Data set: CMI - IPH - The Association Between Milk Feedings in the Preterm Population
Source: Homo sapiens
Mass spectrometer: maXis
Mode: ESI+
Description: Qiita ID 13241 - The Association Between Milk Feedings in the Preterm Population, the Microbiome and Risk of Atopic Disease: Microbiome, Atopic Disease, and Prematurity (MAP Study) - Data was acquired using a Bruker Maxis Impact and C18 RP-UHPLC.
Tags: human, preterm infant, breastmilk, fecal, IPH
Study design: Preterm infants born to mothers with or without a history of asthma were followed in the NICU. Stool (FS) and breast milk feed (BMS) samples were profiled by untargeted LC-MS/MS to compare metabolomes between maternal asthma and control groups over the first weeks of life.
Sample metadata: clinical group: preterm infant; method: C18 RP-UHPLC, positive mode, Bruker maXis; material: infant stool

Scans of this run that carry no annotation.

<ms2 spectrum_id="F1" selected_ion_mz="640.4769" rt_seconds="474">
<Mz>123.0449 143.1089 171.1412 172.1452 197.0821 199.1751 255.1248 269.2527 270.2550 341.1698</Mz>
<ab>99 105 999 173 48 122 46 72 54 49</ab>
</ms2>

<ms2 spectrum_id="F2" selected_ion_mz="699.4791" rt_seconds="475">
<Mz>98.9863 116.9961 308.2747 351.2684 373.2534 395.2372 699.4800</Mz>
<ab>353 16 16 17 16 60 999</ab>
</ms2>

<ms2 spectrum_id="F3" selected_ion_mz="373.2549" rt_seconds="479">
<Mz>107.0894 109.1036 123.0435 123.0820 149.0620 209.0812 233.0932 261.1253 334.1737 335.1751 373.2540</Mz>
<ab>57 50 100 49 71 68 269 113 168 89 999</ab>
</ms2>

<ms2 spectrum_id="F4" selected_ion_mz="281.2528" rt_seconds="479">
<Mz>69.0726 79.0564 81.0718 83.0871 91.0565 93.0721 95.0878 97.1031 105.0723 107.0873 109.1028 119.0885 121.1030 123.1191 133.1031 147.1188 149.1351 175.1523</Mz>
<ab>201 211 486 404 291 399 999 281 387 453 559 300 403 278 701 435 333 218</ab>
</ms2>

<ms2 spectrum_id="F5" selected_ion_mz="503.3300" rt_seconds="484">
<Mz>89.0613 97.0666 98.9839 123.0444 123.0815 137.0585 181.0853 197.0806 238.1676 283.2680 284.2705 310.3167 311.3195 312.3238 501.3267 501.3843 503.3281</Mz>
<ab>50 54 45 52 54 50 59 42 46 437 113 999 113 40 48 42 484</ab>
</ms2>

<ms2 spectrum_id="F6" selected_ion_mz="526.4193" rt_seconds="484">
<Mz>123.0437 123.0861 137.0598 181.0870 195.0982 199.1733 207.0651 209.0822 223.0963 251.1306 267.1270 283.1194 283.2673 395.2361 523.2959 523.3732 524.3682 526.4183</Mz>
<ab>49 16 25 44 20 17 16 35 36 19 16 21 24 31 22 125 51 999</ab>
</ms2>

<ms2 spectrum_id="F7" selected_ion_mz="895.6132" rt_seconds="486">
<Mz>133.0882 283.2692 284.2734 285.2763 892.6596 895.6144</Mz>
<ab>5 55 34 9 6 999</ab>
</ms2>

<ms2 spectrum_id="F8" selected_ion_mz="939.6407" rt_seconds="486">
<Mz>89.0624 97.0698 123.0450 133.0887 177.1142 211.0961 211.1355 215.1315 237.1141 255.2344 283.2677 284.2723 395.2410 601.3198 602.3265 669.4623 936.6920 939.6399</Mz>
<ab>8 9 12 12 9 11 7 17 8 24 87 67 9 52 22 8 8 999</ab>
</ms2>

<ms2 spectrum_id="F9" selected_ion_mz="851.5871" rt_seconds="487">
<Mz>133.0880 283.2691 284.2717 285.2745 851.5870</Mz>
<ab>6 46 39 9 999</ab>
</ms2>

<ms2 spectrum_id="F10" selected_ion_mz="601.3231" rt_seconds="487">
<Mz>177.0316 179.0708 197.0800 259.0401 315.1028 316.1073 443.1868 445.2049 471.1848 472.1897 499.2524 500.2576 501.2647 527.2502 528.2539 545.2581 546.2639 601.3229</Mz>
<ab>34 146 33 255 551 77 70 30 128 36 179 47 66 174 64 182 45 999</ab>
</ms2>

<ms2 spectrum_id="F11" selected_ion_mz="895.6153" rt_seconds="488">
<Mz>89.0617 123.0820 133.0885 181.0875 195.1010 197.0836 215.1309 227.2047 255.2363 283.2691 284.2719 285.2728 601.3238 602.3258 893.5940 895.6141</Mz>
<ab>9 6 11 7 6 5 13 9 36 47 38 7 19 6 7 999</ab>
</ms2>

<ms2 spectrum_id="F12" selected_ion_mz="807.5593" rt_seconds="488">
<Mz>283.2677 284.2722 285.2744 807.5601</Mz>
<ab>33 30 8 999</ab>
</ms2>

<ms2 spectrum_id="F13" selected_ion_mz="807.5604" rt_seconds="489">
<Mz>283.2683 284.2719 285.2747 807.5599</Mz>
<ab>33 28 9 999</ab>
</ms2>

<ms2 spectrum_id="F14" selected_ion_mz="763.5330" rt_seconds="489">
<Mz>283.2679 284.2725 285.2749 763.5331</Mz>
<ab>20 18 9 999</ab>
</ms2>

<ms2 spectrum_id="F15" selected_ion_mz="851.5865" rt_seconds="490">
<Mz>123.0430 133.0873 137.0590 215.1328 227.2043 255.2359 283.2681 284.2722 285.2745 601.3246 849.5689 851.5873</Mz>
<ab>8 7 6 15 7 43 41 34 9 6 6 999</ab>
</ms2>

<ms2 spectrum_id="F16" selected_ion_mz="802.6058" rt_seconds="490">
<Mz>133.0883 283.2687 284.2721</Mz>
<ab>75 999 209</ab>
</ms2>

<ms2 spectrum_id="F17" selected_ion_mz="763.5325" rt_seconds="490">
<Mz>283.2689 284.2719 285.2748 763.5328</Mz>
<ab>25 23 9 999</ab>
</ms2>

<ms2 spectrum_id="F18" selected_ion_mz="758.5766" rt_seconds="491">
<Mz>133.0883 283.2686 284.2715</Mz>
<ab>66 999 204</ab>
</ms2>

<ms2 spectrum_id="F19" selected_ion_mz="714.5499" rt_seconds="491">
<Mz>133.0883 283.2683 284.2715</Mz>
<ab>61 999 206</ab>
</ms2>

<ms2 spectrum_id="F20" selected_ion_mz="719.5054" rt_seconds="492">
<Mz>283.2680 284.2714 285.2751 719.5049</Mz>
<ab>17 19 9 999</ab>
</ms2>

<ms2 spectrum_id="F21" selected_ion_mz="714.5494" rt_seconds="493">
<Mz>133.0881 283.2683 284.2716</Mz>
<ab>55 999 218</ab>
</ms2>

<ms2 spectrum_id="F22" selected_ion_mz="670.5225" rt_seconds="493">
<Mz>133.0881 283.2683 284.2719</Mz>
<ab>42 999 204</ab>
</ms2>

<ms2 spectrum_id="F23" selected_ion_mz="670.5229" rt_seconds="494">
<Mz>133.0882 283.2684 284.2717</Mz>
<ab>45 999 227</ab>
</ms2>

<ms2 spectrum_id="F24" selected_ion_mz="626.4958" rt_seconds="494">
<Mz>283.2683 284.2716 623.0428</Mz>
<ab>999 212 57</ab>
</ms2>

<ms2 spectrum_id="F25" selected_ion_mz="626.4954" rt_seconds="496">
<Mz>283.2681 284.2716 623.0422</Mz>
<ab>999 203 126</ab>
</ms2>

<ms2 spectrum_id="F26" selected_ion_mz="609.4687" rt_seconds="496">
<Mz>283.2683 284.2718</Mz>
<ab>999 211</ab>
</ms2>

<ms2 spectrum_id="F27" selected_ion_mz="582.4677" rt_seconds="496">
<Mz>283.2682 284.2711</Mz>
<ab>999 211</ab>
</ms2>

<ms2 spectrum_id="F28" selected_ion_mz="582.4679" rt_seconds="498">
<Mz>283.2680 284.2708</Mz>
<ab>999 223</ab>
</ms2>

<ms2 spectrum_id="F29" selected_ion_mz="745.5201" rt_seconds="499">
<Mz>309.2838 310.2874 311.2900 742.4930 745.5204</Mz>
<ab>21 25 12 5 999</ab>
</ms2>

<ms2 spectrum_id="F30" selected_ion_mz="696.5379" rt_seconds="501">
<Mz>133.0881 309.2845 310.2878</Mz>
<ab>51 999 229</ab>
</ms2>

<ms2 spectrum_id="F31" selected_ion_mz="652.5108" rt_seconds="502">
<Mz>309.2842 310.2874</Mz>
<ab>999 226</ab>
</ms2>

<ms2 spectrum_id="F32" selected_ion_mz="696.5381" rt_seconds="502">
<Mz>133.0881 171.1407 199.1719 309.2839 310.2864</Mz>
<ab>60 144 170 999 255</ab>
</ms2>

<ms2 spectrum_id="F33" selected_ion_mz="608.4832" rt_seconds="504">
<Mz>309.2838 310.2874</Mz>
<ab>999 237</ab>
</ms2>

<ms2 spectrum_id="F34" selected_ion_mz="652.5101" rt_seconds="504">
<Mz>89.0613 133.0872 171.1405 199.1728 283.2678 309.2837 310.2873 337.1107</Mz>
<ab>40 48 127 132 52 999 244 50</ab>
</ms2>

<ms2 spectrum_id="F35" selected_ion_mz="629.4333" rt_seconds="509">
<Mz>97.0670 123.0438 137.0608 193.0859 195.0995 197.0831 209.0804 223.0967 237.1113 255.1267 283.2683 295.1572 311.1534 313.1644 626.3978 626.4684 627.4150 629.4338</Mz>
<ab>15 29 25 15 12 12 15 12 19 17 19 14 14 13 15 33 29 999</ab>
</ms2>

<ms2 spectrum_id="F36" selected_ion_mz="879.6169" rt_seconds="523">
<Mz>311.2984 312.3026 877.6013 879.6163</Mz>
<ab>43 41 337 999</ab>
</ms2>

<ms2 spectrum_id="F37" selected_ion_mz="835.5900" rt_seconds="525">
<Mz>123.0437 133.0879 311.2993 312.3029 313.3073 833.5731 835.5890</Mz>
<ab>6 6 34 32 12 65 999</ab>
</ms2>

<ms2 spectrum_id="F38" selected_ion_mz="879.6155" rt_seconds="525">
<Mz>877.6012 879.6143</Mz>
<ab>999 538</ab>
</ms2>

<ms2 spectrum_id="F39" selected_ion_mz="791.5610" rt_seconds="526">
<Mz>184.0764 311.2992 312.3032 313.3052 789.5468 791.5623</Mz>
<ab>6 32 27 6 6 999</ab>
</ms2>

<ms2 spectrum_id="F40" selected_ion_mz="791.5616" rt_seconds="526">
<Mz>311.2987 312.3022 313.3048 789.5447 791.5619</Mz>
<ab>24 29 9 12 999</ab>
</ms2>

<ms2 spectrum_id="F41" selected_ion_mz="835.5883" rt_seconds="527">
<Mz>833.5729 835.5873</Mz>
<ab>999 532</ab>
</ms2>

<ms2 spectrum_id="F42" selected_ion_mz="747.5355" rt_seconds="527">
<Mz>311.2997 312.3029 313.3058 747.5352</Mz>
<ab>16 22 9 999</ab>
</ms2>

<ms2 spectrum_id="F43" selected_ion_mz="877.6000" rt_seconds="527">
<Mz>123.0437 137.0578 171.1401 172.1441 181.0868 197.0805 211.0955 227.2052 228.2066 237.1179 253.1088 311.1529 311.2983 312.3048 874.6153 875.6027 875.6614 877.6014</Mz>
<ab>19 21 73 22 21 25 14 68 46 20 14 20 125 50 18 18 16 999</ab>
</ms2>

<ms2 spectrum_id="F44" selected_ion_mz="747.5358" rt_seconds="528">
<Mz>311.2986 312.3036 313.3052 747.5350</Mz>
<ab>15 20 7 999</ab>
</ms2>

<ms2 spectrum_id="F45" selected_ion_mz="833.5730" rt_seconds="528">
<Mz>123.0443 171.1409 172.1439 227.2040 228.2073 311.2990 312.3033 830.6196 831.6076 833.5730</Mz>
<ab>5 51 17 40 26 40 11 5 5 999</ab>
</ms2>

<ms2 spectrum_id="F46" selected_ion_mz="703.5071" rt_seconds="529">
<Mz>184.0758 311.2991 312.3022 313.3058 703.5081</Mz>
<ab>21 14 17 7 999</ab>
</ms2>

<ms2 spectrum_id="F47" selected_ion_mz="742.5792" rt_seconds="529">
<Mz>133.0881 311.2992 312.3023</Mz>
<ab>65 999 218</ab>
</ms2>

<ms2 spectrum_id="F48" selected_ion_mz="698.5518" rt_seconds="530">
<Mz>133.0876 311.2994 312.3027</Mz>
<ab>49 999 225</ab>
</ms2>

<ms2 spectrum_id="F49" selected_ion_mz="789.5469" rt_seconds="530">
<Mz>171.1402 172.1441 184.0754 227.2040 228.2068 229.2102 311.2983 312.3008 786.6005 789.5458</Mz>
<ab>29 13 7 31 21 6 32 8 6 999</ab>
</ms2>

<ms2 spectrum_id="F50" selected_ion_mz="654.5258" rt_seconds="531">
<Mz>311.2991 312.3029</Mz>
<ab>999 217</ab>
</ms2>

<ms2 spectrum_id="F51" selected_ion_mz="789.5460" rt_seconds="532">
<Mz>123.0431 133.0884 171.1397 172.1426 181.0840 184.0757 197.0805 223.0962 227.2047 228.2065 253.1068 311.1503 311.2990 312.3013 786.5973 787.5282 787.5983 789.5452</Mz>
<ab>11 9 39 11 8 37 9 5 39 22 7 6 98 27 10 6 5 999</ab>
</ms2>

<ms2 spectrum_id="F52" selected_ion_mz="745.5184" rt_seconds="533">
<Mz>171.1404 172.1441 227.2031 228.2070 229.2094 311.2984 312.3020 742.5628 745.5186</Mz>
<ab>22 14 26 18 9 37 11 5 999</ab>
</ms2>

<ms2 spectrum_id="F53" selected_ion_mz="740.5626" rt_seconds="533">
<Mz>171.1403 172.1435 227.2038 228.2068 311.2983 740.5607</Mz>
<ab>929 111 999 155 111 87</ab>
</ms2>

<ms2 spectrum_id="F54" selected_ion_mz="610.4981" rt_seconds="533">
<Mz>311.2989 312.3022</Mz>
<ab>999 246</ab>
</ms2>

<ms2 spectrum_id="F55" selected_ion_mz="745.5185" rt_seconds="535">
<Mz>123.0439 137.0586 171.1405 172.1429 179.0688 181.0856 195.0992 209.0795 227.2029 228.2061 251.1271 253.1065 255.1219 311.2993 312.3025 742.5617 743.5045 745.5184</Mz>
<ab>19 16 29 12 10 13 9 9 30 18 9 9 15 171 42 11 13 999</ab>
</ms2>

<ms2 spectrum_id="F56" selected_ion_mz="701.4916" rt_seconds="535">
<Mz>171.1400 172.1432 184.0759 227.2036 228.2072 229.2086 311.2997 312.3019 699.4777 701.4916</Mz>
<ab>17 8 8 16 14 5 37 9 6 999</ab>
</ms2>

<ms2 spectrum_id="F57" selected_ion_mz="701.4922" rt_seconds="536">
<Mz>171.1408 172.1436 184.0762 227.2035 228.2072 311.3000 312.3023 699.4839 701.4921</Mz>
<ab>19 10 8 18 13 33 8 7 999</ab>
</ms2>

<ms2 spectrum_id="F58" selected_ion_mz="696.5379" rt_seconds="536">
<Mz>171.1403 172.1438 227.2038 228.2074 311.2993 696.5346</Mz>
<ab>907 104 999 146 136 47</ab>
</ms2>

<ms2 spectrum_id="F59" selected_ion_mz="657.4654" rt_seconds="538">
<Mz>171.1395 172.1434 227.2037 228.2075 255.1243 311.2990 312.3014 654.5052 657.4648</Mz>
<ab>9 6 8 8 6 49 14 9 999</ab>
</ms2>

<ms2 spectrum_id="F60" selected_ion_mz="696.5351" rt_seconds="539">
<Mz>123.0431 137.0598 143.1089 171.1400 172.1425 181.0884 195.1020 199.1730 209.0814 221.1194 223.0947 227.2039 228.2085 255.1282 255.2369 311.2994 312.2998 696.5306</Mz>
<ab>112 48 142 875 137 54 53 70 57 49 50 999 110 53 185 365 63 65</ab>
</ms2>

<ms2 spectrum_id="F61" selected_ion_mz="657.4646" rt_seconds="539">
<Mz>123.0432 171.1402 172.1427 227.2043 228.2086 311.2984 312.3009 657.4645</Mz>
<ab>5 9 6 10 9 26 7 999</ab>
</ms2>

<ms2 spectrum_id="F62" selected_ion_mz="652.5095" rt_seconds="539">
<Mz>171.1401 172.1437 227.2037 228.2074 311.2986 337.1100</Mz>
<ab>900 137 999 173 147 42</ab>
</ms2>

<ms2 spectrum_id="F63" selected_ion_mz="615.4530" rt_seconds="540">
<Mz>613.4378 615.4515</Mz>
<ab>999 322</ab>
</ms2>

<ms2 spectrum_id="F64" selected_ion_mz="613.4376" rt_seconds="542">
<Mz>123.0433 181.0859 209.0811 227.2044 311.2980 610.4728 611.4799 613.4379</Mz>
<ab>10 6 5 13 19 12 9 999</ab>
</ms2>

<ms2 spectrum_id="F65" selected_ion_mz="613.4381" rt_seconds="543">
<Mz>123.0430 123.0830 137.0591 179.0702 181.0883 197.0792 209.0787 221.1170 223.0959 237.1111 255.1231 295.1563 311.2998 329.1651 610.4690 611.3221 611.4748 613.4376</Mz>
<ab>18 9 15 8 11 9 12 9 8 11 8 10 27 11 30 9 18 999</ab>
</ms2>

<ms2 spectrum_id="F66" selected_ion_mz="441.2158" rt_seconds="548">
<Mz>98.9857 121.0654 123.0435 177.0922 181.0866 193.0873 209.0783 221.1174 237.1128 255.1216 401.2863 402.2890</Mz>
<ab>999 47 109 41 61 40 50 49 73 46 141 52</ab>
</ms2>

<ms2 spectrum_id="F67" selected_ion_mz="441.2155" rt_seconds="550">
<Mz>98.9855 121.0630 123.0429 177.0926 181.0873 183.0660 209.0809 255.1236 401.2813 439.2390</Mz>
<ab>999 82 129 45 57 45 73 48 157 51</ab>
</ms2>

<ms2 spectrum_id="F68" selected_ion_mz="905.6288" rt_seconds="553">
<Mz>123.0434 137.0589 171.1390 172.1452 197.0800 199.1720 200.1764 211.0959 227.2033 228.2062 237.1134 255.1228 255.2349 256.2392 267.1246 311.1520 902.6763 905.6297</Mz>
<ab>19 14 27 9 12 45 12 7 40 20 10 10 33 9 7 8 12 999</ab>
</ms2>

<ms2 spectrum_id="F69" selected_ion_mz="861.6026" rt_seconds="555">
<Mz>123.0417 199.1716 200.1747 227.2042 228.2067 255.2356 858.6472 861.6030</Mz>
<ab>6 47 19 30 23 6 9 999</ab>
</ms2>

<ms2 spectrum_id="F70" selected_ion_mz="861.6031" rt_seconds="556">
<Mz>123.0431 171.1391 172.1455 181.0849 199.1712 200.1747 227.2032 228.2067 255.2356 256.2393 858.6468 861.6032</Mz>
<ab>10 15 7 8 40 17 44 19 17 9 10 999</ab>
</ms2>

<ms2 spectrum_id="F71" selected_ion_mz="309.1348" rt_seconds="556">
<Mz>93.0711 95.0883 105.0696 181.0842 183.0663 237.1158 251.1247 307.1518 309.1373</Mz>
<ab>823 605 488 940 452 540 458 535 999</ab>
</ms2>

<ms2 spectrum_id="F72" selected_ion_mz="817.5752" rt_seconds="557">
<Mz>123.0427 137.0589 181.0862 184.0756 199.1720 200.1746 227.2031 228.2060 814.6295 817.5761</Mz>
<ab>6 6 5 25 34 21 32 17 6 999</ab>
</ms2>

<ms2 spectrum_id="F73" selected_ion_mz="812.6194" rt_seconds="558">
<Mz>171.1401 172.1430 184.0762 199.1716 200.1753 227.2031 228.2071 255.2351 256.2380 812.6203</Mz>
<ab>557 59 116 999 160 976 169 606 103 184</ab>
</ms2>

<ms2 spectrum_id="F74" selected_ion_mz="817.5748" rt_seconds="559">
<Mz>123.0427 137.0594 171.1397 172.1415 181.0855 184.0754 199.1718 200.1747 227.2039 228.2068 255.2351 256.2379 339.3276 814.6184 817.5759</Mz>
<ab>7 6 23 9 7 33 11 8 17 6 29 21 18 7 999</ab>
</ms2>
